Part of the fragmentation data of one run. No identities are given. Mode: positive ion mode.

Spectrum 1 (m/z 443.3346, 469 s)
96.081; 143
128.962; 129
178.166; 117
283.265; 161
284.268; 111
297.212; 99
340.319; 192
341.318; 113
353.145; 127
359.253; 105
387.174; 111
388.184; 119
408.259; 97
443.332; 999

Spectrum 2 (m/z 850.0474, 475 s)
138.908; 134
184.075; 256
204.089; 228
285.241; 128
299.254; 111
301.287; 147
310.840; 156
431.730; 150
661.609; 121
672.418; 113
808.004; 999
808.104; 163
808.273; 117
809.000; 412

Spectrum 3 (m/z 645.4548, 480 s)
118.970; 66
140.965; 73
265.268; 80
284.228; 68
312.296; 75
366.127; 68
373.993; 74
400.317; 68
419.286; 109
486.371; 95
531.386; 82
532.374; 143
533.376; 147
645.455; 999

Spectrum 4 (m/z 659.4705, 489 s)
156.170; 38
184.170; 36
236.135; 41
329.158; 38
333.127; 31
387.362; 35
433.296; 58
495.262; 45
546.387; 122
547.408; 48
551.336; 66
599.046; 36
607.389; 52
659.470; 999

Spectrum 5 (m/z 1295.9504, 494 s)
467.186; 90
531.171; 58
600.984; 112
637.477; 66
639.500; 62
659.148; 97
659.471; 999
659.595; 80
660.472; 627
660.552; 96
662.478; 71
676.439; 73
679.529; 58
1065.792; 74

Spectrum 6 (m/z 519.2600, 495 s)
251.047; 175
257.271; 87
279.183; 107
307.111; 342
332.321; 91
363.171; 141
364.166; 105
365.174; 87
368.364; 101
420.238; 109
433.951; 91
517.280; 87
517.312; 99
519.265; 999

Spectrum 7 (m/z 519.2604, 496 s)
95.018; 159
111.041; 174
115.961; 145
307.108; 270
363.166; 253
364.173; 133
371.158; 133
381.000; 171
451.006; 135
475.278; 130
476.054; 138
517.276; 140
517.353; 150
519.260; 999

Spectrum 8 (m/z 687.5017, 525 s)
109.102; 57
124.997; 79
154.080; 46
156.095; 52
183.135; 50
461.330; 65
462.331; 50
504.319; 47
525.487; 47
549.485; 57
574.424; 101
639.535; 49
685.430; 288
687.500; 999

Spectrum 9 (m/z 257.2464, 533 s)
77.925; 98
133.029; 91
146.062; 318
147.066; 436
147.093; 160
160.076; 100
172.079; 104
174.056; 109
175.012; 120
175.063; 999
188.071; 183
200.076; 93
213.106; 162
255.304; 100

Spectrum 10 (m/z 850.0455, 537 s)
86.093; 138
125.003; 170
126.052; 145
164.007; 152
184.072; 556
191.179; 147
281.073; 145
299.254; 261
308.974; 135
331.215; 397
553.253; 138
569.447; 156
807.994; 999
809.004; 182

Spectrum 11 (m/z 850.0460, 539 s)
87.041; 137
184.073; 479
185.075; 137
204.084; 170
255.078; 146
299.261; 199
551.436; 135
662.611; 168
668.711; 159
670.599; 135
686.199; 135
807.997; 999
809.002; 174
835.415; 159

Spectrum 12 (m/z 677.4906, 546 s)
108.091; 143
117.090; 219
175.131; 164
176.137; 129
204.154; 259
233.178; 135
282.287; 150
426.307; 137
432.292; 131
537.482; 183
607.391; 400
663.453; 999
664.464; 247
665.466; 139

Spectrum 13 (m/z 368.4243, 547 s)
95.084; 122
97.048; 164
104.108; 180
109.062; 124
109.097; 159
125.095; 152
138.131; 140
177.159; 152
184.073; 267
191.072; 133
235.134; 143
299.210; 129
324.329; 262
368.424; 999

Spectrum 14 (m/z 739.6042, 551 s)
97.065; 77
109.058; 94
120.963; 166
164.009; 166
184.073; 310
264.261; 81
291.187; 92
301.235; 81
361.936; 77
381.295; 999
382.300; 278
383.307; 86
603.529; 94
735.573; 94

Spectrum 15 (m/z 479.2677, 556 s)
110.966; 102
201.078; 96
216.120; 93
216.141; 140
294.214; 102
296.972; 96
310.128; 95
313.840; 98
346.219; 106
403.241; 107
410.321; 116
429.288; 96
439.296; 95
479.266; 999

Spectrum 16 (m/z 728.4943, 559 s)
117.089; 73
175.136; 101
177.113; 73
184.073; 97
215.150; 77
233.173; 79
235.155; 76
303.207; 76
539.329; 74
591.528; 106
649.720; 75
685.435; 999
686.431; 577
687.433; 139

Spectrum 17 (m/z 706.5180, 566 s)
108.084; 170
117.090; 136
166.131; 191
175.129; 180
184.074; 999
267.120; 118
291.214; 128
299.254; 120
328.284; 122
329.147; 124
349.070; 124
464.518; 169
563.496; 377
663.453; 130

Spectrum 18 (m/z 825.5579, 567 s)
184.038; 285
184.071; 999
249.062; 681
350.267; 714
351.278; 260
368.272; 266
448.253; 206
473.278; 336
474.278; 318
491.289; 632
492.291; 254
509.295; 481
510.295; 182
519.262; 163

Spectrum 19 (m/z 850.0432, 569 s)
87.031; 147
87.043; 143
115.072; 159
124.999; 136
187.098; 161
191.036; 140
205.089; 173
400.213; 159
488.243; 212
793.589; 145
807.707; 161
808.002; 999
809.009; 182
847.552; 173

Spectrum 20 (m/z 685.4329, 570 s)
87.046; 115
97.102; 92
177.110; 91
250.083; 94
257.184; 88
281.266; 94
338.254; 94
353.234; 100
411.151; 105
461.416; 92
496.262; 95
549.489; 92
607.389; 95
685.436; 999

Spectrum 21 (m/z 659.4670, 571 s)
87.042; 204
89.061; 235
95.018; 195
117.094; 195
238.066; 204
327.695; 195
363.174; 227
439.196; 207
495.264; 428
502.502; 190
542.357; 293
551.336; 485
607.387; 293
659.472; 999

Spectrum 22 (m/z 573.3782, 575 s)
116.018; 162
223.066; 140
239.125; 134
241.065; 169
262.919; 125
371.222; 138
403.199; 401
403.477; 114
459.433; 120
461.267; 118
537.319; 138
557.601; 125
571.417; 999
571.543; 123

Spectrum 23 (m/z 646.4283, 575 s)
85.038; 117
207.136; 133
234.152; 284
262.145; 195
280.156; 376
284.124; 140
362.149; 189
474.291; 165
534.298; 273
586.405; 215
587.400; 140
643.465; 130
644.419; 139
646.426; 999

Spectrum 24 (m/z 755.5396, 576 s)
99.077; 137
117.091; 209
175.132; 494
184.073; 999
186.119; 270
215.150; 438
233.170; 309
291.211; 172
302.214; 281
324.114; 163
720.522; 176
748.318; 146
753.073; 139
753.562; 155

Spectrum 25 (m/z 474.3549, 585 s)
123.110; 63
125.059; 60
153.054; 61
197.070; 60
232.168; 63
249.068; 81
285.083; 69
361.191; 108
362.233; 213
364.235; 70
466.417; 61
471.329; 78
472.330; 82
474.353; 999

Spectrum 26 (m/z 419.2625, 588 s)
85.098; 158
152.080; 170
195.120; 167
217.179; 170
229.206; 149
241.007; 209
247.244; 156
354.131; 179
386.320; 149
400.332; 999
401.334; 245
401.427; 154
417.250; 154
417.368; 160

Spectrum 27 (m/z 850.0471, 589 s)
75.902; 167
134.059; 132
184.069; 330
219.173; 147
270.840; 184
285.002; 124
578.504; 128
605.548; 238
621.412; 134
745.640; 132
808.000; 999
808.996; 388
810.025; 126
847.537; 160

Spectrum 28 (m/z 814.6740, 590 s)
108.853; 78
184.072; 999
211.204; 78
264.267; 371
413.264; 102
605.598; 87
616.598; 220
618.602; 97
634.615; 92
635.616; 125
675.628; 85
796.644; 82
796.660; 81
798.667; 103

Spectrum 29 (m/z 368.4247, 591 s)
86.095; 114
99.044; 82
111.041; 73
124.997; 91
158.023; 85
176.945; 85
224.109; 128
227.182; 94
266.152; 80
310.836; 64
324.326; 68
332.238; 64
363.238; 84
368.424; 999

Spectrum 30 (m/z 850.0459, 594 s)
120.969; 111
164.006; 101
182.077; 101
184.072; 101
242.274; 113
258.119; 111
478.320; 106
514.053; 124
602.569; 108
774.371; 113
808.003; 999
809.006; 279
847.527; 170
850.055; 115

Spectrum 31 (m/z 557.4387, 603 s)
109.101; 81
123.115; 105
133.084; 77
283.269; 77
307.107; 69
310.303; 72
312.341; 102
374.312; 81
427.214; 91
466.795; 73
494.514; 79
500.500; 77
554.425; 99
557.435; 999

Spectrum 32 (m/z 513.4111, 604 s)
133.089; 60
180.097; 64
185.091; 69
193.014; 72
289.091; 62
319.791; 60
343.009; 66
451.475; 62
457.287; 118
458.291; 61
470.319; 67
494.205; 64
507.439; 60
513.410; 999

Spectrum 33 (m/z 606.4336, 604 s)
137.130; 102
186.077; 102
264.266; 114
268.263; 105
276.155; 224
322.164; 999
323.168; 237
388.280; 156
434.289; 315
435.297; 111
546.405; 122
603.417; 118
604.404; 127
606.437; 156

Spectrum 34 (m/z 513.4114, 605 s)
86.095; 50
203.048; 41
213.103; 43
256.267; 38
335.216; 68
351.421; 41
361.252; 43
368.352; 38
401.223; 69
447.664; 43
457.293; 47
458.300; 49
476.569; 46
513.412; 999

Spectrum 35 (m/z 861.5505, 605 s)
415.174; 999
416.177; 230
471.238; 701
472.239; 235
527.299; 736
528.308; 225
563.226; 134
581.237; 258
582.241; 154
619.292; 204
637.303; 179
675.353; 216
731.417; 190
861.553; 141

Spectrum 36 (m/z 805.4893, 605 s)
131.034; 262
184.074; 734
291.213; 197
415.175; 999
416.178; 372
471.237; 739
472.241; 346
527.302; 837
528.307; 272
563.227; 291
564.235; 267
581.239; 277
619.291; 314
675.347; 280

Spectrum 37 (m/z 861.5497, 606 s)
415.176; 999
416.178; 259
471.239; 738
472.241; 485
527.302; 976
528.302; 251
563.223; 380
581.235; 416
582.246; 142
583.363; 138
619.292; 192
637.302; 155
675.353; 168
731.413; 255

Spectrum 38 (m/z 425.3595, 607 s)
134.178; 92
146.083; 82
193.194; 71
221.152; 67
246.117; 75
252.179; 72
281.070; 79
331.210; 69
341.285; 71
344.712; 75
347.104; 92
373.067; 80
423.280; 75
425.362; 999

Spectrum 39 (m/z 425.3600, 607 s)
58.951; 58
93.067; 48
116.971; 63
151.987; 53
173.092; 50
182.117; 50
184.891; 50
246.104; 58
282.274; 58
326.333; 50
367.342; 53
368.237; 48
388.199; 48
425.361; 999

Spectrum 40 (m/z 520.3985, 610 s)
148.115; 254
173.129; 154
190.907; 171
191.104; 177
232.133; 376
250.143; 999
251.149; 295
278.142; 307
296.148; 203
408.273; 192
513.999; 162
517.358; 192
518.366; 166
520.406; 557

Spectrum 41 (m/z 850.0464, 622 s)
87.040; 120
175.133; 118
222.132; 152
305.094; 105
384.382; 126
434.245; 109
519.407; 109
565.000; 118
670.583; 103
683.421; 107
686.662; 113
807.998; 999
808.994; 320
850.050; 148

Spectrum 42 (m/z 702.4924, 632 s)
117.089; 162
137.130; 187
157.120; 575
159.137; 162
177.115; 320
184.072; 999
191.174; 177
206.137; 182
244.174; 172
260.163; 167
273.177; 180
540.294; 170
563.506; 390
700.484; 162

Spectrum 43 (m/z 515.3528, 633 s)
102.098; 152
105.000; 149
106.967; 145
190.891; 129
205.141; 193
256.267; 133
283.260; 142
357.010; 142
363.175; 195
397.363; 140
426.783; 138
473.264; 149
513.336; 138
515.354; 999

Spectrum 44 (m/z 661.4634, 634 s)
64.084; 151
85.064; 170
133.098; 141
144.076; 153
173.118; 137
195.098; 141
264.272; 386
405.226; 282
406.225; 550
489.353; 310
552.346; 247
592.524; 137
595.319; 135
661.464; 999

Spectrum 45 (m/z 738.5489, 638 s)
120.968; 44
184.072; 138
199.104; 45
273.210; 46
427.169; 46
512.589; 46
591.523; 44
599.497; 51
617.529; 52
681.925; 48
688.101; 48
735.446; 126
736.508; 53
738.545; 999

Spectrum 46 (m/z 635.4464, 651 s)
87.042; 124
264.269; 999
265.274; 164
282.278; 181
283.280; 174
367.315; 130
412.188; 140
521.308; 138
523.340; 155
524.330; 142
619.630; 136
632.502; 146
633.434; 535
635.447; 698

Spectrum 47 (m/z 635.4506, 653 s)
87.042; 202
222.135; 143
233.111; 148
252.268; 244
264.269; 999
266.276; 131
339.286; 150
521.309; 166
523.328; 225
602.442; 143
620.660; 143
632.402; 134
633.438; 373
635.449; 680

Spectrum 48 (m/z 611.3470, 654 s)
130.956; 145
216.158; 126
268.258; 147
282.130; 165
287.006; 134
299.320; 130
313.182; 999
313.249; 159
314.183; 126
401.160; 138
553.387; 712
554.394; 312
555.404; 159
609.340; 695

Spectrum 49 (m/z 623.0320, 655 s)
227.992; 229
263.194; 305
274.937; 246
313.180; 699
413.977; 390
415.971; 353
457.987; 234
475.998; 490
477.992; 524
540.004; 973
553.389; 650
558.016; 524
560.012; 219
623.032; 999

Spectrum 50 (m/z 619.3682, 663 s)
183.954; 210
245.933; 224
282.279; 300
292.923; 201
331.949; 243
354.944; 230
415.973; 495
455.987; 579
457.983; 232
475.991; 389
477.986; 685
540.005; 999
558.014; 481
619.363; 400

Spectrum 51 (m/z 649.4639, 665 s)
139.095; 151
185.013; 134
211.057; 201
264.270; 700
265.271; 163
281.216; 142
282.275; 323
286.141; 173
411.370; 146
535.323; 193
636.644; 146
646.637; 173
647.445; 712
649.463; 999

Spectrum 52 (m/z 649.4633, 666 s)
167.070; 200
211.060; 287
264.269; 999
265.268; 625
282.285; 203
287.148; 191
290.126; 189
537.338; 259
538.341; 239
565.917; 200
589.442; 357
628.611; 191
647.434; 520
649.461; 920

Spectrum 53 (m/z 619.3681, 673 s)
264.271; 319
285.949; 213
291.936; 227
331.961; 268
351.961; 229
395.971; 284
415.972; 262
455.991; 420
475.999; 330
477.992; 456
540.005; 999
558.013; 459
616.571; 347
619.365; 890

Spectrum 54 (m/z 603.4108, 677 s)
164.004; 786
177.126; 744
203.071; 489
227.878; 500
286.161; 754
306.975; 510
313.266; 606
317.208; 531
322.224; 637
335.147; 489
389.313; 733
415.310; 584
601.471; 637
601.523; 999

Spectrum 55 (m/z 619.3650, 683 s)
262.247; 294
353.956; 321
354.955; 199
393.969; 229
413.978; 242
415.977; 250
455.983; 400
475.995; 289
477.986; 457
540.009; 751
541.008; 259
558.016; 648
560.002; 201
619.364; 999

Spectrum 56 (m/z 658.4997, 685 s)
142.945; 141
161.059; 152
179.186; 124
225.074; 353
248.129; 137
269.245; 124
340.873; 147
434.246; 189
475.954; 139
489.361; 124
546.366; 240
602.437; 139
656.471; 180
658.500; 999

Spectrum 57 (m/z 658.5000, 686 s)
103.074; 166
146.088; 191
176.882; 140
304.109; 140
372.169; 153
389.344; 140
416.262; 142
427.108; 140
544.350; 145
546.383; 357
547.370; 207
655.489; 199
656.503; 248
658.499; 999

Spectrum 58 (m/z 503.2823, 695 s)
95.084; 113
110.999; 113
139.959; 99
184.886; 109
197.081; 151
255.234; 97
341.193; 121
389.206; 103
394.961; 105
457.274; 196
458.313; 105
458.381; 107
501.524; 101
503.280; 999

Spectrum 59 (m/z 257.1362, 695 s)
89.034; 86
118.062; 159
130.063; 119
133.052; 86
134.052; 74
146.061; 524
147.066; 230
167.078; 94
175.062; 999
179.088; 79
184.097; 85
186.055; 125
187.055; 68
188.067; 184

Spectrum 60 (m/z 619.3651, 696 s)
262.250; 308
353.960; 242
391.973; 270
393.972; 371
413.979; 368
455.994; 581
457.972; 251
475.987; 207
477.992; 776
540.008; 999
551.600; 210
558.019; 502
573.355; 217
619.362; 785

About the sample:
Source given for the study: Homo sapiens
Acquired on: maXis
Preparation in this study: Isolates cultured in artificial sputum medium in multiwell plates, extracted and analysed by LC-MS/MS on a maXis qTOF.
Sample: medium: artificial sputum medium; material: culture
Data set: CF Strains ASM Media
Repository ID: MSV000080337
